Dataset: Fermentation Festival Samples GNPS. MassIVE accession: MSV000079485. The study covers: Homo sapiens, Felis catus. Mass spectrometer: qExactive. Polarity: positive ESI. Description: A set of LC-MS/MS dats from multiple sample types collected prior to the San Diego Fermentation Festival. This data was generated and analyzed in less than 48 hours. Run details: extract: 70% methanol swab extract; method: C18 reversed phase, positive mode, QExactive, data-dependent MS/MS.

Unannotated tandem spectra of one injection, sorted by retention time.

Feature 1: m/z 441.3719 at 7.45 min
[107.086,0.45];[109.101,0.88];[121.101,0.53];[123.117,0.46];[133.101,0.32];[135.117,0.39];[147.117,0.39];[149.132,0.41];[161.132,0.31];[175.148,0.30]
[203.179,1.00];[217.195,0.45];[423.362,0.47];[441.378,0.77]

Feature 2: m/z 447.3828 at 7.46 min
[107.086,0.19];[109.101,0.24];[111.117,0.21];[121.101,0.23];[133.101,0.20];[135.116,0.29];[147.117,0.22];[149.132,0.22];[159.116,0.19];[175.112,0.18]
[383.366,0.20];[393.350,0.61];[411.362,1.00];[429.372,0.98]

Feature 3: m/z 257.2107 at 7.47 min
[103.076,0.26];[109.101,0.53];[117.091,0.12];[119.086,0.08];[121.101,0.04];[123.117,0.13];[131.107,0.04];[135.117,0.04];[149.132,0.02];[161.133,0.04]
[165.163,0.03];[183.174,0.24];[201.184,0.33];[257.211,1.00]

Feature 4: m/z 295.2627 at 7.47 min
[107.086,0.27];[109.101,0.52];[111.117,0.27];[119.086,0.31];[121.101,0.39];[123.117,0.30];[133.101,0.45];[135.117,0.34];[147.117,0.41];[149.132,0.38]
[161.132,0.39];[175.148,0.30];[245.226,1.00];[263.236,0.53]

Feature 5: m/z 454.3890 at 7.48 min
[109.101,0.17];[119.086,0.15];[137.096,0.20];[154.122,0.33];[155.106,1.00];[196.133,0.19];[264.268,0.49];[265.252,0.17];[282.278,0.21];[300.289,0.17]
[418.367,0.25];[436.327,0.15];[436.378,0.46];[454.390,0.14]

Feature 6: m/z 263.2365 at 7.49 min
[107.086,0.16];[109.101,0.51];[119.086,0.22];[121.101,0.31];[123.117,0.25];[133.101,0.33];[135.117,0.23];[147.117,0.27];[149.133,0.21];[161.132,0.31]
[163.148,0.22];[175.148,0.18];[245.226,0.96];[263.237,1.00]

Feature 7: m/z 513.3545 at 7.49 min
[101.060,0.05];[123.042,0.84];[153.052,0.06];[165.088,0.07];[217.119,0.11];[297.218,1.00];[339.229,0.38];[355.260,0.03];[513.355,0.05]

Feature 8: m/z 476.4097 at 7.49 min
[105.070,0.44];[107.086,0.78];[109.101,1.00];[119.086,0.57];[121.101,0.80];[123.117,0.39];[133.101,0.42];[135.117,0.50];[145.101,0.50];[147.117,0.58]
[149.132,0.38];[159.117,0.44];[161.132,0.32];[175.148,0.32]

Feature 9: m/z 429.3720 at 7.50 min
[107.086,0.18];[109.102,0.27];[121.101,0.17];[123.117,0.18];[135.117,0.20];[141.091,0.16];[147.117,0.18];[157.101,0.19];[159.117,0.20];[303.268,0.30]
[317.086,0.22];[393.352,0.31];[411.362,0.55];[429.371,1.00]

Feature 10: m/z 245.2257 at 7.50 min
[105.070,0.14];[107.086,0.12];[109.102,0.14];[119.086,0.22];[121.101,0.22];[133.101,0.30];[135.117,0.19];[147.117,0.34];[149.132,0.15];[161.132,0.36]
[163.148,0.22];[175.148,0.33];[189.164,0.16];[245.226,1.00]

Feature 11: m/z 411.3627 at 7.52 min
[107.086,0.33];[109.065,0.26];[109.102,0.61];[121.101,0.33];[123.117,0.26];[135.117,0.41];[147.117,0.31];[149.132,0.34];[157.101,0.29];[159.116,0.46]
[161.132,0.27];[253.194,0.42];[393.351,0.93];[411.363,1.00]

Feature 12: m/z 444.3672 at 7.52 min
[109.101,0.16];[111.117,0.07];[113.060,0.04];[115.076,0.09];[123.117,0.09];[125.060,1.00];[137.132,0.05];[143.070,0.67];[173.117,0.02];[201.148,0.04]
[267.268,0.09];[409.330,0.03]

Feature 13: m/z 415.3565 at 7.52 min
[109.101,0.07];[121.065,0.04];[121.101,0.05];[123.117,0.05];[133.101,0.04];[135.117,0.05];[147.117,0.05];[157.101,0.05];[159.117,0.06];[175.112,0.12]
[253.195,0.04];[379.335,0.14];[397.346,0.33];[415.356,1.00]

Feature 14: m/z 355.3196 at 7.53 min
[109.102,0.16];[111.117,0.07];[119.086,0.03];[121.101,0.06];[123.117,0.08];[133.101,0.03];[135.117,0.05];[137.132,0.05];[141.127,0.03];[147.116,0.05]
[149.133,0.03];[161.133,0.03];[308.900,0.12];[309.315,1.00]

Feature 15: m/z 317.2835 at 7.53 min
[109.102,0.38];[121.101,0.36];[123.117,0.28];[135.117,0.27];[147.116,0.29];[149.132,0.45];[159.117,0.27];[161.133,0.27];[163.148,0.30];[173.132,0.26]
[189.163,0.26];[217.195,0.45];[299.273,0.84];[317.283,1.00]

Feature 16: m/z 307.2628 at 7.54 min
[107.086,0.15];[109.101,1.00];[121.101,0.18];[123.117,0.40];[133.101,0.09];[135.117,0.15];[137.132,0.23];[145.101,0.11];[149.132,0.09];[151.148,0.18]
[159.117,0.09];[173.132,0.15];[187.148,0.14];[307.262,0.18]

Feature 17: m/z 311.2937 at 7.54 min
[107.086,0.52];[109.101,0.64];[111.081,0.33];[111.117,0.43];[121.101,0.87];[123.117,0.37];[125.096,0.40];[135.117,1.00];[139.112,0.46];[149.132,0.94]
[153.127,0.40];[163.148,0.48];[177.164,0.35];[275.273,0.35]

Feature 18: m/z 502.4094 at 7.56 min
[109.101,0.68];[111.080,0.02];[119.086,0.07];[123.117,0.05];[137.096,0.05];[137.132,0.02];[155.106,0.22];[173.117,0.34];[229.143,0.75];[239.236,0.07]
[257.247,0.05];[313.273,1.00];[467.372,0.40]

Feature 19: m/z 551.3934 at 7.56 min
[109.101,0.01];[117.091,0.01];[125.097,0.01];[173.153,0.03];[189.112,0.01];[211.094,0.29];[229.206,0.01];[267.120,0.11];[341.304,0.10];[377.209,0.01]
[533.385,0.01];[551.391,1.00]

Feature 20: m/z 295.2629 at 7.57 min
[107.086,0.44];[109.101,0.82];[119.086,0.37];[121.101,0.51];[133.101,0.57];[135.117,0.47];[147.116,0.53];[149.132,0.36];[151.111,0.38];[161.132,0.58]
[175.148,0.39];[245.226,1.00];[263.236,0.67];[277.217,0.44]

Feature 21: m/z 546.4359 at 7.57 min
[107.086,0.07];[109.102,0.07];[123.117,0.03];[125.096,0.38];[135.080,0.04];[153.091,0.05];[171.101,0.19];[189.112,0.54];[227.127,1.00];[245.138,0.53]
[267.268,0.03];[285.278,0.03];[341.304,0.70];[511.399,0.25]

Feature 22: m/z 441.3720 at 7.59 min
[107.086,0.28];[109.101,0.49];[121.101,0.33];[123.117,0.22];[133.101,0.24];[135.117,0.36];[149.132,0.24];[161.132,0.21];[163.148,0.20];[175.148,0.28]
[189.163,0.19];[191.179,0.19];[405.351,0.52];[423.362,1.00]

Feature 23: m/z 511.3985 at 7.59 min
[107.086,0.21];[109.101,0.33];[111.117,0.07];[123.117,0.09];[125.096,1.00];[135.080,0.08];[153.091,0.08];[171.101,0.14];[173.117,0.06];[189.112,0.50]
[227.127,0.18];[229.143,0.11];[339.289,0.09];[511.400,0.16]

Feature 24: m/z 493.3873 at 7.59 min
[107.086,0.07];[109.101,1.00];[111.081,0.07];[111.117,0.04];[119.086,0.10];[121.101,0.15];[123.117,0.05];[135.117,0.17];[137.096,0.05];[143.107,0.06]
[149.132,0.07];[155.107,0.10];[173.117,0.14];[493.387,0.12]

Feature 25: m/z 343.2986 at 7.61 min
[105.034,0.53];[107.086,0.56];[109.101,0.77];[121.101,0.56];[123.117,0.49];[135.117,0.67];[147.117,0.46];[149.132,0.71];[161.133,0.46];[163.075,0.62]
[163.148,0.51];[285.257,0.86];[325.288,1.00];[343.298,0.98]

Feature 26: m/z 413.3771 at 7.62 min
[109.101,0.19];[133.101,0.23];[135.117,0.19];[145.101,0.24];[147.117,0.28];[159.117,0.88];[161.132,0.46];[173.132,0.39];[187.148,0.19];[199.148,0.23]
[213.163,0.30];[255.210,0.25];[395.366,1.00];[413.377,0.21]

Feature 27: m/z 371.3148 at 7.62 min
[101.060,0.56];[111.044,0.87];[129.055,1.00];[147.065,0.39]

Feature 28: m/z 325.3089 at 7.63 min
[107.086,0.59];[109.101,0.60];[111.081,0.47];[111.117,0.38];[115.075,0.41];[121.101,0.66];[125.096,0.64];[135.117,0.89];[139.112,0.74];[149.132,1.00]
[153.127,0.58];[163.148,0.79];[167.143,0.41];[177.164,0.47]

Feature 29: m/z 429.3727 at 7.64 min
[107.086,0.16];[109.101,0.23];[111.117,0.15];[121.101,0.14];[135.117,0.16];[147.117,0.16];[159.117,0.22];[177.127,0.24];[199.148,0.18];[253.195,0.16]
[271.205,0.16];[393.351,0.51];[411.362,0.92];[429.372,1.00]

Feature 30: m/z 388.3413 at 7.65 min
[101.060,0.38];[111.044,0.63];[129.055,1.00];[147.065,0.53]

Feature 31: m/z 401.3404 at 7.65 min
[107.086,0.45];[109.101,0.57];[119.086,0.32];[121.101,0.41];[123.117,0.29];[133.101,0.27];[135.117,0.33];[147.116,0.38];[159.117,0.38];[175.111,0.52]
[189.127,0.30];[365.320,0.34];[383.329,1.00];[401.341,0.41]

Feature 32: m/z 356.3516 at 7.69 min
[100.076,0.41];[107.086,0.36];[109.101,0.69];[111.081,0.45];[111.117,1.00];[114.092,0.41];[121.101,0.57];[123.116,0.30];[125.096,0.28];[128.107,0.28]
[135.117,0.57];[149.132,0.40];[303.303,0.27];[338.339,0.54]

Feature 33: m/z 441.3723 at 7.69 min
[107.086,0.50];[109.101,1.00];[121.101,0.72];[123.117,0.52];[133.101,0.32];[135.117,0.66];[147.117,0.35];[149.132,0.52];[161.132,0.33];[175.148,0.29]
[205.195,0.44];[231.211,0.39];[245.226,0.27];[441.370,0.42]

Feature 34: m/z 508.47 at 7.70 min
[109.065,0.05];[109.101,0.09];[228.232,0.09];[238.252,0.04];[252.231,0.09];[252.268,0.05];[262.253,0.25];[263.236,0.16];[266.247,0.10];[268.263,0.06]
[280.263,1.00];[298.274,0.29];[308.294,0.09];[490.459,0.07]

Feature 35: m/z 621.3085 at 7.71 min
[159.080,0.07];[193.041,0.06];[215.143,0.17];[223.052,1.00];[241.062,0.15];[271.205,0.22];[279.114,0.48];[297.125,0.10];[335.177,0.09];[397.059,0.22]
[433.153,0.10];[453.122,0.67];[509.184,0.54];[621.314,0.15]

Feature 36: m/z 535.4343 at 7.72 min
[107.086,0.14];[109.101,0.33];[121.101,0.21];[131.085,0.12];[133.101,0.11];[135.117,0.20];[149.132,0.16];[161.132,0.11];[173.132,0.11];[183.174,0.16]
[243.210,0.23];[257.211,1.00];[261.221,0.44];[335.257,0.26]

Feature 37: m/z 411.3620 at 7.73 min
[107.086,0.14];[109.101,0.34];[111.117,0.11];[121.101,0.15];[123.117,0.15];[135.117,0.11];[137.133,0.12];[149.133,0.12];[157.101,0.26];[159.116,0.21]
[175.112,0.11];[253.194,0.16];[393.351,0.76];[411.362,1.00]

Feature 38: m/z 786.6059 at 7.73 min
[119.086,0.02];[125.000,0.02];[135.117,0.02];[184.073,1.00];[260.237,0.09];[261.220,0.08];[262.252,0.07];[278.248,0.15];[296.257,0.03];[588.539,0.02]
[606.539,0.12]

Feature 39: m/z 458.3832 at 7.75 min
[109.101,0.12];[111.117,0.04];[115.076,0.07];[121.101,0.03];[123.117,0.09];[125.060,1.00];[143.070,0.69];[149.096,0.04];[159.102,0.08];[201.149,0.08]
[281.283,0.04];[423.348,0.03];[440.411,0.14];[447.348,0.03]

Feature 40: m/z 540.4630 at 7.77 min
[108.081,0.04];[109.101,0.04];[110.097,0.11];[111.081,0.04];[120.081,0.11];[121.065,0.07];[126.091,0.20];[138.091,1.00];[139.075,0.20];[156.102,0.76]
[174.112,0.25];[504.440,0.05];[522.450,0.53];[540.462,0.34]

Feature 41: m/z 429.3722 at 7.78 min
[107.086,0.03];[109.101,0.06];[121.101,0.03];[123.117,0.03];[135.117,0.04];[147.117,0.04];[157.101,0.04];[159.117,0.06];[175.112,0.10];[253.195,0.04]
[271.205,0.04];[393.351,0.13];[411.361,0.25];[429.372,1.00]

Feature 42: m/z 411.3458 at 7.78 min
[109.101,1.00];[111.117,0.02];[123.117,0.23];[127.112,0.17];[137.132,0.24];[155.143,0.77];[165.164,0.07];[183.174,0.41];[411.348,0.52]

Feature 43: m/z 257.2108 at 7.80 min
[101.060,0.01];[103.076,0.14];[109.101,0.45];[117.091,0.06];[123.117,0.11];[131.106,0.02];[165.163,0.04];[183.174,0.21];[201.185,0.26];[219.195,0.02]
[257.211,1.00]

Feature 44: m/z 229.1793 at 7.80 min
[101.060,0.01];[103.076,0.17];[117.091,0.04];[131.107,0.01];[137.132,0.11];[155.143,0.40];[173.153,0.32];[191.164,0.01];[229.179,1.00]

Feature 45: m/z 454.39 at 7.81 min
[154.122,0.06];[155.106,0.09];[180.138,0.02];[196.133,0.13];[210.148,0.03];[264.268,0.03];[282.279,0.02];[406.367,0.15];[418.367,0.10];[436.378,1.00]

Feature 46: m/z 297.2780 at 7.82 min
[107.086,0.48];[109.101,0.46];[111.081,0.24];[111.117,0.43];[121.101,0.84];[123.117,0.24];[125.096,0.21];[135.117,1.00];[139.111,0.20];[149.132,0.68]
[163.148,0.40];[177.164,0.25];[247.242,0.77];[265.252,0.35]

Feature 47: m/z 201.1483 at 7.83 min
[103.076,0.11];[109.102,0.31];[127.112,0.68];[145.122,0.42];[201.148,1.00]

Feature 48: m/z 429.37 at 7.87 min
[107.086,0.09];[109.101,0.15];[123.117,0.11];[133.101,0.10];[135.117,0.10];[145.101,0.09];[147.117,0.11];[157.101,0.10];[159.117,0.12];[175.111,0.16]
[253.194,0.11];[393.350,0.27];[411.361,0.38];[429.372,1.00]

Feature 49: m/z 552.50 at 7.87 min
[107.086,0.04];[109.065,0.06];[109.101,0.07];[121.101,0.05];[135.117,0.04];[238.252,0.04];[252.268,0.05];[262.252,0.40];[263.236,0.31];[266.247,0.05]
[268.263,0.05];[280.263,1.00];[298.274,0.16];[534.487,0.04]

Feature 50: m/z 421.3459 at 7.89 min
[107.086,0.06];[109.101,0.07];[121.101,0.13];[123.117,0.05];[135.117,0.06];[149.023,0.06];[161.132,0.06];[173.132,0.31];[175.148,0.14];[191.179,0.10]
[199.148,0.06];[217.158,1.00];[403.334,0.06];[421.341,0.11]

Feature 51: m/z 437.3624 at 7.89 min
[107.086,0.24];[109.101,0.71];[111.081,0.28];[111.117,0.17];[121.101,1.00];[123.117,0.22];[127.112,0.63];[135.117,0.81];[137.132,0.15];[149.132,0.33]
[163.148,0.09];[201.148,0.18];[265.252,0.08];[437.363,0.36]

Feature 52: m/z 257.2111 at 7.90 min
[103.076,0.06];[109.101,0.58];[123.116,0.05];[183.174,0.18];[201.168,0.05];[201.184,0.35];[233.899,0.06];[257.210,1.00]

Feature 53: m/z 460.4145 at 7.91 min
[105.070,0.22];[107.086,0.86];[109.101,0.99];[119.086,0.42];[121.101,0.77];[123.117,0.52];[133.101,0.37];[135.117,1.00];[137.132,0.19];[147.117,0.29]
[149.132,0.37];[159.117,0.19];[161.132,0.29];[191.179,0.31]

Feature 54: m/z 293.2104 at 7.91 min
[107.086,0.13];[119.086,0.13];[121.101,0.16];[123.081,0.15];[145.101,0.15];[149.023,0.16];[149.096,0.27];[151.111,1.00];[163.112,0.54];[177.127,0.15]
[205.122,0.14];[223.132,0.49];[275.201,0.26];[293.210,0.44]

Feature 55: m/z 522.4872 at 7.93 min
[109.101,0.12];[242.248,0.11];[248.237,0.26];[249.222,0.16];[256.262,0.08];[262.252,0.27];[263.237,0.14];[266.248,0.85];[280.263,1.00];[284.259,0.17]
[294.279,0.17];[298.273,0.28];[481.364,0.12];[504.479,0.10]

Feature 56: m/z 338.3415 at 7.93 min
[100.076,0.06];[109.101,0.10];[111.080,0.06];[111.117,0.19];[121.101,0.05];[125.097,0.07];[125.132,0.05];[135.117,0.20];[139.113,0.05];[149.133,0.11]
[163.148,0.08];[303.303,0.10];[321.313,0.09];[338.341,1.00]

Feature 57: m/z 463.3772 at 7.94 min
[105.070,0.11];[107.086,0.18];[109.101,1.00];[121.101,0.22];[123.117,0.28];[127.112,1.00];[133.101,0.15];[135.117,0.11];[137.132,0.11];[147.117,0.11]
[149.132,0.13];[161.132,0.11];[263.236,0.14];[463.375,0.27]

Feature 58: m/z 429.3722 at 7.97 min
[109.101,0.44];[111.117,0.26];[123.117,0.25];[133.101,0.28];[135.117,0.32];[145.101,0.29];[147.116,0.31];[157.101,0.33];[159.116,0.37];[175.112,0.43]
[253.195,0.32];[393.351,0.72];[411.361,1.00];[429.372,0.47]

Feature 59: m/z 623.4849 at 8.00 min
[117.092,0.01];[185.154,0.04];[186.157,0.01];[197.923,0.01];[211.092,0.01];[285.244,0.02];[339.251,0.22];[395.276,0.11];[415.222,0.01];[417.725,0.01]
[597.157,0.01];[607.395,0.01];[616.087,0.01];[623.485,1.00]

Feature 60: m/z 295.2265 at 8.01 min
[107.086,0.44];[109.101,0.32];[111.080,0.23];[121.101,0.40];[125.096,0.54];[133.101,0.31];[137.096,0.33];[147.117,0.31];[151.112,0.67];[165.127,0.22]
[167.107,0.22];[195.101,0.30];[277.216,1.00];[295.225,0.38]

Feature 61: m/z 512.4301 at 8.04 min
[101.060,0.53];[105.070,0.18];[113.060,0.47];[119.086,0.10];[125.060,0.08];[129.055,0.24];[133.101,0.68];[147.117,0.28];[151.112,0.22];[157.101,0.21]
[165.127,0.19];[175.111,0.84];[193.122,1.00];[211.133,0.47]

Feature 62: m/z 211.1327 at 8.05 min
[101.060,0.67];[105.070,0.34];[107.086,0.11];[113.060,1.00];[119.085,0.21];[125.060,0.11];[133.101,0.93];[147.117,0.41];[149.059,0.15];[151.112,0.19]
[157.101,0.34];[165.127,0.14];[175.111,0.72];[193.122,0.38]

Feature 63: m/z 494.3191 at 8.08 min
[253.042,0.37];[309.104,0.87];[365.167,1.00];[421.230,0.05]

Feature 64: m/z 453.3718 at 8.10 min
[109.101,0.38];[123.117,0.37];[137.132,1.00];[149.132,0.15];[175.148,0.19];[187.148,0.15];[201.163,0.20];[203.179,0.32];[213.163,0.26];[215.179,0.28]
[241.194,0.16];[243.210,0.30];[255.210,0.20];[393.351,0.52]

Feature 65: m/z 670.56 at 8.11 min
[107.086,0.12];[109.101,0.31];[121.101,0.13];[123.117,0.19];[133.101,0.13];[147.116,0.12];[161.132,0.11];[227.200,0.14];[245.225,0.18];[263.237,0.15]
[337.273,1.00];[339.289,0.19];[355.283,0.34];[617.513,0.12]

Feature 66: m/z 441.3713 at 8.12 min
[107.086,0.46];[109.101,0.85];[121.101,0.77];[123.117,0.58];[133.101,0.34];[135.117,0.51];[137.132,0.36];[147.116,0.30];[149.132,0.33];[161.133,0.27]
[245.226,0.40];[257.226,0.32];[271.242,0.33];[441.372,1.00]

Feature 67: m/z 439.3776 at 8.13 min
[109.101,1.00];[123.117,0.26];[137.133,0.04];[155.143,0.07];[165.164,0.07];[183.174,0.50];[439.378,0.33]

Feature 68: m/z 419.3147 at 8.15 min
[141.055,0.05];[149.023,1.00];[153.054,0.81];[283.262,0.12];[284.265,0.31]

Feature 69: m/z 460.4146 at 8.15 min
[107.086,0.69];[109.101,1.00];[119.086,0.30];[121.101,0.77];[123.117,0.45];[125.096,0.29];[133.101,0.35];[135.117,0.50];[147.117,0.57];[149.132,0.54]
[161.132,0.42];[163.148,0.28];[175.148,0.32];[189.164,0.28]

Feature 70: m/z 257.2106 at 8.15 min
[103.076,0.12];[109.101,0.47];[117.091,0.05];[123.117,0.09];[165.164,0.03];[183.174,0.21];[201.184,0.24];[219.195,0.02];[233.900,0.01];[257.210,1.00]

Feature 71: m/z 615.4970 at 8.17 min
[107.086,0.23];[109.101,0.29];[119.086,0.24];[121.101,0.33];[133.101,0.27];[135.117,0.27];[145.101,0.23];[149.132,0.23];[161.132,0.27];[175.148,0.25]
[523.450,0.28];[541.461,0.21];[597.487,0.30];[615.500,1.00]

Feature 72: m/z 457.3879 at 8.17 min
[103.076,0.02];[109.101,0.27];[123.117,0.08];[165.164,0.03];[183.174,0.23];[201.185,0.11];[257.211,1.00];[285.241,0.02];[439.377,0.09]

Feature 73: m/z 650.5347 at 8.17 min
[107.086,0.27];[109.101,0.35];[121.101,0.33];[123.117,0.21];[133.101,0.21];[135.117,0.33];[147.117,0.20];[149.132,0.30];[161.132,0.22];[163.148,0.23]
[243.210,0.35];[261.221,0.42];[335.258,0.52];[337.273,1.00]

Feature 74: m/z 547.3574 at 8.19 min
[127.946,0.02];[128.001,0.03];[231.927,0.02];[235.130,0.12];[237.286,0.03];[256.244,0.02];[257.211,0.11];[263.162,0.05];[279.193,0.03];[319.222,0.10]
[384.883,0.03];[479.370,1.00]

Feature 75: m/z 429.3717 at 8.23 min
[109.101,0.03];[149.096,0.08];[163.111,0.19];[165.091,1.00];[173.132,0.03];[175.111,0.07];[177.091,0.11];[187.111,0.03];[191.106,0.13];[201.127,0.04]
[205.122,0.14];[219.138,0.08];[233.153,0.05];[429.372,0.12]

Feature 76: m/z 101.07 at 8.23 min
[101.035,0.03];[101.071,1.00];[101.079,0.23];[101.108,0.04]

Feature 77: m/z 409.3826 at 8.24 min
[107.086,0.50];[109.101,1.00];[121.101,0.67];[123.117,0.91];[133.101,0.37];[135.117,0.59];[137.132,0.49];[147.117,0.46];[149.132,0.51];[161.133,0.43]
[163.148,0.45];[175.148,0.40];[177.164,0.35];[409.387,0.84]

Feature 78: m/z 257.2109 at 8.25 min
[103.076,0.09];[109.101,0.49];[117.092,0.05];[123.116,0.09];[177.845,0.04];[183.174,0.20];[201.184,0.25];[257.210,1.00]

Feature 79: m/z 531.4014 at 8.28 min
[106.067,0.02];[219.099,0.13];[229.179,0.14];[337.274,0.04];[531.397,1.00]

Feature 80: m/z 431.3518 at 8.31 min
[151.075,0.22];[165.054,0.09];[165.091,0.09];[167.070,1.00];[177.091,0.07];[179.070,0.07];[181.085,0.07];[189.091,0.08];[193.086,0.16];[203.106,0.09]
[207.101,0.17];[217.122,0.07];[221.117,0.07];[431.350,0.10]

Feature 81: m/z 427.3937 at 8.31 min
[107.086,0.42];[109.101,1.00];[111.117,0.61];[121.101,0.51];[123.117,0.65];[135.117,0.55];[137.132,0.39];[147.117,0.25];[149.132,0.68];[163.148,0.39]
[175.148,0.25];[177.163,0.31];[191.179,0.26];[427.396,0.35]

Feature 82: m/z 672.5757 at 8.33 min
[107.086,0.07];[109.101,0.18];[111.117,0.09];[121.101,0.12];[123.117,0.09];[135.117,0.09];[141.127,0.07];[155.143,0.08];[245.226,0.11];[263.237,0.09]
[265.252,0.07];[339.289,1.00];[355.283,0.23];[619.530,0.13]

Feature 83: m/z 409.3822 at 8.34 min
[107.086,0.47];[109.101,1.00];[121.101,0.54];[123.117,0.51];[135.117,0.48];[137.132,0.38];[149.132,0.58];[161.132,0.44];[163.148,0.44];[173.096,0.33]
[175.148,0.35];[177.163,0.32];[189.163,0.34];[257.043,0.32]

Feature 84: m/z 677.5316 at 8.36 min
[339.250,0.39];[339.288,0.05];[395.276,0.19];[677.532,1.00]

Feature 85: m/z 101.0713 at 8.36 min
[101.035,0.26];[101.071,1.00];[101.079,0.17];[101.108,0.20]

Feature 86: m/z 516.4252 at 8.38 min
[109.101,0.35];[123.117,0.06];[127.112,0.71];[155.143,0.14];[165.163,0.03];[183.174,0.33];[299.221,0.62];[327.252,0.21];[355.284,1.00];[383.315,0.64]

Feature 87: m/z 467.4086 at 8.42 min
[109.101,1.00];[111.117,0.17];[123.117,0.33];[137.095,0.03];[137.132,0.13];[155.143,0.10];[165.163,0.04];[175.148,0.03];[183.174,0.28];[211.206,0.15]
[316.947,0.02];[447.346,0.07];[467.409,0.42]

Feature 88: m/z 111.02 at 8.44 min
[102.957,1.00]

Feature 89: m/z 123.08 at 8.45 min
[123.079,0.90];[123.092,1.00];[123.117,0.12]

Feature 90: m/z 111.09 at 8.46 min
[102.957,0.01];[111.092,1.00]

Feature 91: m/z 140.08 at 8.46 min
[116.972,1.00];[122.071,0.30];[123.055,0.03];[123.092,0.04];[140.082,0.50]
